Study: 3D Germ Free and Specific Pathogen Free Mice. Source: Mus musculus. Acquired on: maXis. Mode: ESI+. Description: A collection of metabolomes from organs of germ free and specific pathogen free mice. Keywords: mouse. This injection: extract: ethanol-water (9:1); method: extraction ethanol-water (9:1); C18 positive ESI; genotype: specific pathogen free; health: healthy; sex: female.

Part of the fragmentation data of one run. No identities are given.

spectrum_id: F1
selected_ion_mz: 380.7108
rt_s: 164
mzs: [136.0726,147.1125,147.1294,162.0761,188.0587,216.0509,226.1367,235.1035,252.0726,262.0048]
intensities: [24,16,15,15,25,15,15,19,100,17]

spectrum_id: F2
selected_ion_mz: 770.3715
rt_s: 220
mzs: [120.0832,199.1063,213.1580,272.1761,288.1341,306.1437,318.1661,319.1734,768.4592,770.3680]
intensities: [23,23,20,27,31,30,100,24,21,34]

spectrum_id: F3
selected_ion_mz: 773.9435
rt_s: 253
mzs: [255.0646,337.2466,462.2662,463.2738,480.2783,481.2800,498.2862,499.2816,516.2980,517.3007]
intensities: [8,9,28,16,100,36,33,15,14,10]

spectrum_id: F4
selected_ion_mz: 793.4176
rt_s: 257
mzs: [327.1691,462.2669,463.2696,480.2771,481.2827,498.2901,499.2926,516.2940,538.2801,539.2886]
intensities: [19,79,33,100,35,22,22,21,65,24]

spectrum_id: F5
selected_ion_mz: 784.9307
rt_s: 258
mzs: [462.2659,463.2687,464.2682,480.2765,481.2827,498.2882,516.3009,517.3059,538.2803,539.2836]
intensities: [40,13,13,100,25,31,29,20,77,27]

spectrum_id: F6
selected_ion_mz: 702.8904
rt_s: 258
mzs: [101.0718,108.0126,173.0934,187.1082,204.0836,383.2270,386.2611,471.2353,481.2751,560.2943]
intensities: [16,15,16,100,16,19,16,22,15,23]

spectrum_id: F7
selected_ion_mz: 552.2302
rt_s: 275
mzs: [126.0257,179.1223,184.0707,244.1255,262.1430,359.9371,371.3093,452.3259,520.2424,552.2304]
intensities: [23,20,33,20,17,17,22,19,19,100]

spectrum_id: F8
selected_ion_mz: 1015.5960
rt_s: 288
mzs: [337.2542,462.2667,463.2711,464.2737,480.2783,481.2816,498.2883,499.2953,516.2986,517.3005]
intensities: [9,75,21,16,73,24,100,19,35,14]

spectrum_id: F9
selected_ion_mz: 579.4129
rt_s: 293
mzs: [207.0626,445.3275,502.2222,520.2438,536.2840,538.2498,545.5953,554.2537,557.2556,579.4133]
intensities: [11,11,15,14,12,12,13,16,15,100]

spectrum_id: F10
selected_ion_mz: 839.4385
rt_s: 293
mzs: [120.0814,182.0890,243.1666,279.1331,280.1395,317.1620,407.2939,498.2194,593.7267,642.2844]
intensities: [29,16,16,100,24,15,16,18,18,18]

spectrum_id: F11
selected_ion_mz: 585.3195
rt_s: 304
mzs: [130.0837,173.0963,213.1622,227.1756,355.2615,356.2684,373.2701,487.3397,488.2998,505.3494]
intensities: [13,19,13,14,100,46,34,29,14,22]

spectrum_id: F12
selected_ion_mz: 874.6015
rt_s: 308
mzs: [337.2538,355.2594,373.2734,412.2835,413.2908,430.2944,431.2965,448.3072,449.3103,466.3155]
intensities: [10,14,10,100,22,70,24,42,13,57]

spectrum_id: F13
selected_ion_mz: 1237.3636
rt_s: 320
mzs: [373.2711,391.2823,392.2874,431.2739,432.2835,817.5870,818.5872,839.5618,840.5665,841.5685]
intensities: [31,44,22,35,20,100,58,94,51,30]

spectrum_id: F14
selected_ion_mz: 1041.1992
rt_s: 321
mzs: [379.3074,437.3441,631.3898,632.4073,632.9105,633.4100,652.9307,836.5535,837.0503,837.5472]
intensities: [21,19,21,82,100,43,22,55,25,22]

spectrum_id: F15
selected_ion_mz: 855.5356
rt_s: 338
mzs: [86.0965,291.1154,413.3044,415.3159,431.3100,447.2477,448.2512,449.2535,465.2540,855.5328]
intensities: [15,11,11,11,11,100,14,11,14,13]

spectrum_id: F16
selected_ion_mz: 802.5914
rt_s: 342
mzs: [355.2622,356.2661,357.2770,358.2806,373.2740,373.3310,374.2763,391.2842,431.2703,442.3726]
intensities: [100,23,27,11,58,10,23,8,7,6]

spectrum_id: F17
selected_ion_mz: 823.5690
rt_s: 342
mzs: [201.1582,355.2626,357.2767,415.2812,431.2769,432.2809,433.2821,449.2655,506.3150,819.4552]
intensities: [10,22,36,10,100,43,11,26,11,20]

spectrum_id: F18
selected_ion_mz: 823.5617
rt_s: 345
mzs: [357.2760,358.2763,427.3134,429.2621,431.2755,432.2762,449.2592,450.2557,450.2829,805.5250]
intensities: [17,7,7,11,100,32,22,9,7,8]

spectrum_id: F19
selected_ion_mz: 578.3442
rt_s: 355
mzs: [86.1005,138.9074,164.9408,188.0710,279.1331,337.2561,413.2714,446.4100,562.2990,578.3447]
intensities: [12,11,11,19,11,11,12,11,13,100]

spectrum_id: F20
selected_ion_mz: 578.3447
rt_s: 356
mzs: [160.1131,184.0713,217.2005,306.6995,348.3038,353.1919,356.2619,413.2644,414.2645,578.3464]
intensities: [11,17,13,13,11,12,14,30,12,100]

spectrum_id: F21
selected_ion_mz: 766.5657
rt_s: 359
mzs: [299.1413,337.2545,339.2713,355.2625,357.2802,358.2789,373.2736,374.2766,375.2902,391.2810]
intensities: [18,26,16,77,100,33,34,22,27,57]

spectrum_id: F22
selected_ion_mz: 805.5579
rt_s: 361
mzs: [298.1647,411.2545,413.2658,413.3596,414.2668,415.2798,415.3523,448.2477,511.7941,748.3412]
intensities: [6,6,100,6,41,16,5,5,5,10]

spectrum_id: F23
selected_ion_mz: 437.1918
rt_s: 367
mzs: [112.9983,167.0562,193.0624,223.9911,225.1648,233.0810,241.0753,265.1837,274.1999,437.1933]
intensities: [15,12,16,16,20,13,13,13,12,100]

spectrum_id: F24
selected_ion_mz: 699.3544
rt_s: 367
mzs: [207.1367,308.1985,333.1796,363.2637,417.0596,437.1933,444.2495,446.3259,537.2919,699.3533]
intensities: [14,15,22,15,17,19,14,17,14,100]

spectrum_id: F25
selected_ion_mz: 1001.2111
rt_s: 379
mzs: [357.2797,358.2840,415.2837,416.2874,500.2672,611.4268,611.9304,612.4185,805.5196,807.5660]
intensities: [96,55,53,28,37,70,100,27,32,30]

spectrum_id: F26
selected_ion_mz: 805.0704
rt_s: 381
mzs: [355.2624,357.2762,358.2827,373.2736,410.2629,410.3274,415.2824,416.2839,433.2901,434.2928]
intensities: [5,28,5,6,6,13,100,24,16,6]

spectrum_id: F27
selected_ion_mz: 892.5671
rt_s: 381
mzs: [357.2779,359.2599,360.2586,483.2644,499.2758,500.2729,501.2852,502.3324,503.2505,688.8465]
intensities: [55,36,26,24,21,100,20,24,35,18]

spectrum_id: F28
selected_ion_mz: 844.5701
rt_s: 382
mzs: [311.2584,312.2599,357.2793,358.2859,434.2668,452.2772,453.2762,454.3488,455.3145,455.3549]
intensities: [39,15,68,11,27,100,46,30,11,13]

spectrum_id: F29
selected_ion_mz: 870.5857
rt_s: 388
mzs: [123.1195,263.2305,306.2761,335.2479,337.2738,338.2770,339.2737,478.2944,479.2981,480.2990]
intensities: [2,3,4,3,100,32,3,59,16,4]

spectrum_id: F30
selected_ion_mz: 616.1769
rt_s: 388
mzs: [95.0849,113.0745,282.2839,282.6949,327.7273,525.1924,555.2582,557.1599,559.1708,616.1765]
intensities: [10,10,17,12,12,10,10,58,13,100]
